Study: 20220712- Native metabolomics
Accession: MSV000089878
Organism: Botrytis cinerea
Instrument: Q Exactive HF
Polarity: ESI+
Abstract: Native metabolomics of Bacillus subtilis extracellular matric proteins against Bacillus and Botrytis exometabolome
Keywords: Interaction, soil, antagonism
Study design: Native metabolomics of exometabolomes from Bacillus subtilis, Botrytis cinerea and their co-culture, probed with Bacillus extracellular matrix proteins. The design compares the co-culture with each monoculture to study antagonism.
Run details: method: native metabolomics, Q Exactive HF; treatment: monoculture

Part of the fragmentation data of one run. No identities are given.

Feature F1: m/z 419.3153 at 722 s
71.0861 100
149.0233 88
57.0706 51
85.1017 46

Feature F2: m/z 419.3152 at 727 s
71.0861 100
149.0233 81
57.0705 50
85.1016 47

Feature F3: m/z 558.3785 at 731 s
74.0970 100
57.0705 13
133.1013 10

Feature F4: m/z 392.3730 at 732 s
74.0970 100
218.9836 16
57.0704 12
149.0237 6
255.2165 4

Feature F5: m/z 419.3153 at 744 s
71.0861 100
149.0233 87
57.0706 57
85.1018 47

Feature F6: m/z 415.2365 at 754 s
313.2047 100
295.1939 29
171.0140 15
331.2150 9
56.9654 5
336.2206 5
131.0011 4
155.0185 4

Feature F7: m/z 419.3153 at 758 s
71.0862 100
149.0234 94
57.0705 55
85.1016 51
220.8377 10

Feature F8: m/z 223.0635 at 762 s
223.0629 100
91.0578 66
209.0114 50
73.0289 49

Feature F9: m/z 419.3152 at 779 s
71.0861 100
149.0233 85
57.0705 57
85.1017 54

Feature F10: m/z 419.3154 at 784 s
71.0861 100
149.0233 92
57.0706 53
85.1016 44

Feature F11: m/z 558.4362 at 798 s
74.0970 100
218.8577 30
57.0704 13
137.5040 5
72.2826 5
63.5804 4
74.2127 4
50.6579 4

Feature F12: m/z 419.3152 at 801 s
71.0861 100
149.0233 90
85.1017 52
57.0706 52
167.0337 4
